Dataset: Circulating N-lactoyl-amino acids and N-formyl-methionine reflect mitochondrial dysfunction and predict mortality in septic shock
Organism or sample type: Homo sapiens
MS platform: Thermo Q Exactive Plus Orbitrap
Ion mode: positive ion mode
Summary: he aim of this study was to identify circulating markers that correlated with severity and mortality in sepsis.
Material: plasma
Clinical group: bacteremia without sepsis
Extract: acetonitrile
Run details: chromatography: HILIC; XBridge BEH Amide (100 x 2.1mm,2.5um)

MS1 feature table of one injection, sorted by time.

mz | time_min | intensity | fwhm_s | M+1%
157.076 | 3.83 | 9.5e4 | 8 | -
506.122 | 3.83 | 4.9e4 | 6 | -
243.069 | 3.83 | 3.5e4 | 6 | -
479.230 | 3.83 | 3.1e4 | 11 | -
174.957 | 3.83 | 3.0e4 | 14 | -
252.125 | 3.83 | 2.9e4 | 6 | -
496.340 | 3.83 | 2.6e4 | 9 | -
266.139 | 3.85 | 6.8e5 | 8 | 13
112.039 | 3.85 | 1.1e5 | 5 | -
239.106 | 3.85 | 5.6e4 | 14 | -
172.097 | 3.85 | 5.3e4 | 40 | -
277.209 | 3.85 | 5.0e4 | 10 | -
226.107 | 3.85 | 4.3e4 | 33 | -
489.302 | 3.85 | 4.2e4 | 10 | -
290.106 | 3.85 | 4.1e4 | 11 | -
279.232 | 3.85 | 3.8e4 | 23 | -
247.167 | 3.85 | 2.9e4 | 9 | -
159.047 | 3.85 | 2.6e4 | 6 | -
598.265 | 3.85 | 2.6e4 | 10 | -
299.139 | 3.87 | 3.8e5 | 12 | 19
257.226 | 3.87 | 3.4e5 | 4 | -
137.046 | 3.87 | 3.2e5 | 6 | -
100.112 | 3.87 | 2.6e5 | 28 | -
337.142 | 3.87 | 2.4e5 | 13 | -
301.118 | 3.87 | 2.1e5 | 15 | -
298.115 | 3.87 | 2.0e5 | 6 | -
99.055 | 3.87 | 1.8e5 | 49 | -
203.081 | 3.87 | 1.5e5 | 10 | -
269.138 | 3.87 | 1.2e5 | 5 | -
256.821 | 3.87 | 1.1e5 | 11 | -
166.072 | 3.87 | 1.1e5 | 6 | -
408.180 | 3.87 | 1.1e5 | 10 | -
343.006 | 3.87 | 1.0e5 | 8 | -
221.092 | 3.87 | 1.0e5 | 9 | 23
808.904 | 3.87 | 8.1e4 | 8 | -
206.118 | 3.87 | 7.1e4 | 8 | -
314.779 | 3.87 | 6.8e4 | 11 | -
156.077 | 3.87 | 6.6e4 | 8 | -
258.818 | 3.87 | 6.3e4 | 13 | -
180.087 | 3.87 | 6.2e4 | 10 | -
269.088 | 3.87 | 5.8e4 | 6 | -
510.280 | 3.87 | 5.7e4 | 10 | -
194.102 | 3.87 | 5.3e4 | 15 | -
312.155 | 3.87 | 5.0e4 | 10 | -
364.142 | 3.87 | 4.9e4 | 23 | -
272.795 | 3.87 | 4.7e4 | 10 | -
316.776 | 3.87 | 4.4e4 | 11 | -
116.082 | 3.87 | 4.0e4 | 39 | -
250.988 | 3.87 | 3.9e4 | 13 | -
308.116 | 3.87 | 3.7e4 | 11 | -
322.107 | 3.87 | 3.5e4 | 5 | -
315.080 | 3.87 | 3.4e4 | 11 | -
183.076 | 3.87 | 3.4e4 | 16 | -
372.738 | 3.87 | 3.4e4 | 10 | -
346.132 | 3.87 | 3.4e4 | 31 | -
158.067 | 3.87 | 3.2e4 | 7 | -
175.108 | 3.87 | 2.9e4 | 17 | -
225.005 | 3.87 | 2.8e4 | 8 | -
722.016 | 3.87 | 2.8e4 | 8 | -
374.735 | 3.87 | 2.7e4 | 13 | -
80.948 | 3.89 | 9.5e5 | 8 | -
173.129 | 3.89 | 5.1e5 | 14 | 10
82.945 | 3.89 | 3.8e5 | 11 | -
96.922 | 3.89 | 2.7e5 | 11 | -
162.058 | 3.89 | 2.4e5 | 6 | -
196.865 | 3.89 | 1.3e5 | 11 | -
198.862 | 3.89 | 1.3e5 | 11 | -
89.035 | 3.89 | 1.3e5 | 13 | -
145.032 | 3.89 | 1.1e5 | 6 | -
345.003 | 3.89 | 9.5e4 | 8 | -
237.087 | 3.89 | 9.4e4 | 8 | -
254.824 | 3.89 | 9.1e4 | 13 | -
98.919 | 3.89 | 8.4e4 | 11 | -
140.904 | 3.89 | 8.3e4 | 10 | -
112.896 | 3.89 | 8.0e4 | 11 | -
188.092 | 3.89 | 7.9e4 | 10 | -
98.071 | 3.89 | 7.7e4 | 56 | -
490.301 | 3.89 | 7.3e4 | 4 | -
718.022 | 3.89 | 6.1e4 | 8 | -
134.060 | 3.89 | 5.7e4 | 6 | -
716.025 | 3.89 | 5.6e4 | 9 | -
172.072 | 3.89 | 5.4e4 | 6 | -
341.009 | 3.89 | 4.6e4 | 8 | -
200.859 | 3.89 | 4.5e4 | 14 | -
101.035 | 3.89 | 4.3e4 | 30 | -
720.019 | 3.89 | 4.3e4 | 10 | -
170.081 | 3.89 | 4.1e4 | 20 | -
312.782 | 3.89 | 4.0e4 | 10 | -
217.155 | 3.89 | 3.8e4 | 5 | -
249.021 | 3.89 | 3.7e4 | 5 | -
347.000 | 3.89 | 3.7e4 | 6 | -
276.196 | 3.89 | 3.4e4 | 14 | -
270.798 | 3.89 | 3.3e4 | 9 | -
181.999 | 3.89 | 3.2e4 | 5 | -
214.836 | 3.89 | 3.1e4 | 13 | -
152.057 | 3.89 | 2.9e4 | 5 | -
149.071 | 3.89 | 2.9e4 | 21 | -
284.116 | 3.89 | 2.8e4 | 14 | -
330.753 | 3.89 | 2.8e4 | 11 | -
212.839 | 3.89 | 2.7e4 | 11 | -
75.055 | 3.91 | 2.2e5 | 59 | -
125.071 | 3.91 | 1.6e5 | 19 | -
134.027 | 3.91 | 1.6e5 | 5 | -
138.907 | 3.91 | 1.2e5 | 10 | -
88.022 | 3.91 | 5.5e4 | 9 | -
347.961 | 3.91 | 4.5e4 | 6 | -
171.063 | 3.91 | 4.1e4 | 4 | -
349.958 | 3.91 | 3.6e4 | 6 | -
263.102 | 3.91 | 3.5e4 | 5 | -
345.964 | 3.91 | 3.2e4 | 6 | -
130.930 | 3.91 | 3.0e4 | 9 | -
339.038 | 3.91 | 2.7e4 | 9 | -
173.165 | 3.93 | 1.6e5 | 5 | -
117.114 | 3.93 | 7.4e4 | 13 | -
244.850 | 3.93 | 3.8e4 | 8 | -
246.847 | 3.93 | 3.3e4 | 8 | -
313.101 | 3.93 | 3.2e4 | 5 | -
352.916 | 3.93 | 3.1e4 | 6 | -
188.888 | 3.93 | 2.7e4 | 6 | -
174.998 | 3.95 | 7.9e4 | 9 | -
236.998 | 3.95 | 6.5e4 | 9 | -
294.957 | 3.95 | 5.0e4 | 6 | -
186.891 | 3.95 | 3.9e4 | 8 | -
172.133 | 3.95 | 3.7e4 | 11 | -
224.074 | 3.95 | 2.8e4 | 6 | -
220.119 | 3.95 | 2.5e4 | 9 | -
176.038 | 3.98 | 1.3e5 | 7 | -
158.027 | 3.98 | 1.0e5 | 5 | -
227.053 | 3.98 | 5.4e4 | 5 | -
175.985 | 3.98 | 3.8e4 | 13 | -
146.059 | 4.00 | 2.9e5 | 7 | -
200.005 | 4.00 | 4.4e4 | 13 | -
107.967 | 4.00 | 3.8e4 | 5 | -
216.077 | 4.00 | 2.8e4 | 6 | -
130.065 | 4.02 | 3.4e5 | 5 | -
104.992 | 4.02 | 2.4e5 | 11 | -
73.076 | 4.02 | 1.5e5 | 7 | -
522.154 | 4.02 | 7.3e4 | 6 | -
157.076 | 4.04 | 8.0e5 | 6 | -
244.154 | 4.04 | 3.8e5 | 7 | -
265.035 | 4.04 | 3.8e5 | 5 | -
158.084 | 4.04 | 2.5e5 | 6 | -
321.038 | 4.04 | 1.5e5 | 6 | -
200.085 | 4.04 | 1.2e5 | 11 | -
173.071 | 4.04 | 1.0e5 | 5 | -
491.106 | 4.04 | 7.7e4 | 5 | -
395.195 | 4.04 | 7.5e4 | 5 | -
159.970 | 4.04 | 6.0e4 | 11 | -
148.039 | 4.04 | 2.9e4 | 40 | -
170.060 | 4.06 | 7.4e5 | 6 | 13
475.133 | 4.06 | 7.0e5 | 8 | 24
701.204 | 4.06 | 4.8e5 | 7 | 34
143.073 | 4.06 | 4.6e5 | 7 | -
679.222 | 4.06 | 4.2e5 | 6 | 39
338.150 | 4.06 | 4.2e5 | 6 | 18
175.086 | 4.06 | 4.1e5 | 8 | -
220.108 | 4.06 | 3.5e5 | 14 | -
189.068 | 4.06 | 3.2e5 | 6 | -
453.150 | 4.06 | 2.8e5 | 6 | -
219.076 | 4.06 | 2.6e5 | 6 | -
296.149 | 4.06 | 2.0e5 | 11 | -
221.092 | 4.06 | 1.9e5 | 8 | -
228.076 | 4.06 | 1.8e5 | 7 | -
160.076 | 4.06 | 1.5e5 | 8 | -
201.065 | 4.06 | 1.3e5 | 5 | -
559.094 | 4.06 | 1.1e5 | 5 | -
333.022 | 4.06 | 9.4e4 | 5 | -
581.076 | 4.06 | 8.6e4 | 5 | -
376.105 | 4.06 | 8.5e4 | 6 | -
691.178 | 4.06 | 8.3e4 | 5 | -
314.148 | 4.06 | 7.2e4 | 35 | -
228.232 | 4.06 | 6.3e4 | 6 | -
782.569 | 4.06 | 6.2e4 | 23 | -
145.076 | 4.06 | 5.3e4 | 15 | -
91.054 | 4.08 | 7.4e5 | 5 | -
117.057 | 4.08 | 4.7e5 | 7 | 15
166.075 | 4.08 | 3.5e5 | 7 | -
115.054 | 4.08 | 3.4e5 | 7 | -
142.065 | 4.08 | 2.9e5 | 6 | -
74.024 | 4.08 | 1.9e5 | 8 | -
355.004 | 4.08 | 1.2e5 | 8 | -
134.118 | 4.08 | 1.1e5 | 38 | -
174.055 | 4.08 | 8.9e4 | 12 | -
607.311 | 4.08 | 7.2e4 | 8 | -
489.083 | 4.08 | 6.9e4 | 5 | -
77.038 | 4.10 | 3.3e5 | 9 | -
281.031 | 4.10 | 3.0e5 | 7 | -
487.088 | 4.10 | 1.5e5 | 7 | -
188.049 | 4.10 | 1.3e5 | 8 | -
417.166 | 4.10 | 1.1e5 | 8 | -
176.139 | 4.10 | 1.0e5 | 12 | -
89.038 | 4.10 | 8.8e4 | 6 | -
786.599 | 4.10 | 8.8e4 | 9 | 68
200.140 | 4.10 | 6.6e4 | 9 | -
312.155 | 4.10 | 6.6e4 | 21 | -
528.198 | 4.10 | 5.1e4 | 14 | -
392.288 | 4.10 | 4.9e4 | 38 | -
399.347 | 4.10 | 4.5e4 | 28 | -
890.015 | 4.12 | 8.7e5 | 6 | 37
190.086 | 4.12 | 7.0e5 | 7 | -
